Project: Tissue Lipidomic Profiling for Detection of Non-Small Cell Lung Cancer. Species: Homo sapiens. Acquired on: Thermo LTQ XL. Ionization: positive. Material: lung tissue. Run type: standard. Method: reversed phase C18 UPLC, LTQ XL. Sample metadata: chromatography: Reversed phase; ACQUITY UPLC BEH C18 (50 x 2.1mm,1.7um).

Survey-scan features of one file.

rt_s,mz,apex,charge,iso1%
679,151.095,2.9e4,-,-
679,96.047,8.9e3,-,-
679,197.335,6.6e3,-,-
679,53.548,1.3e3,-,-
680,141.101,2.2e3,-,-
680,109.075,1.8e3,-,-
680,159.112,1.6e3,-,-
680,132.002,1.6e3,-,-
680,680.474,1.5e3,-,-
680,166.087,1.4e3,-,-
680,124.095,1.4e3,-,-
680,177.101,1.4e3,-,-
680,240.181,1.3e3,-,-
681,114.090,5.5e3,-,-
681,124.038,3.3e3,-,-
681,135.002,1.8e3,-,-
681,137.046,1.7e3,-,-
681,279.151,1.6e3,-,-
681,197.250,1.6e3,-,-
681,137.069,1.2e3,-,-
682,61.064,5.4e4,-,-
682,236.111,2.5e3,-,-
682,388.391,2.5e3,-,-
682,177.034,2.1e3,-,-
682,149.022,1.8e3,-,-
682,386.356,1.7e3,-,-
682,156.080,1.7e3,-,-
682,60.449,1.4e3,-,-
683,90.090,2.7e4,-,-
683,141.155,3.6e3,-,-
683,180.079,2.9e3,-,-
683,205.073,2.6e3,-,-
683,250.174,1.9e3,-,-
683,241.799,1.8e3,-,-
683,88.554,1.8e3,-,-
683,179.090,1.5e3,-,-
683,218.210,1.4e3,-,-
684,197.330,8.0e3,-,-
684,383.397,2.3e3,-,-
684,339.345,1.9e3,-,-
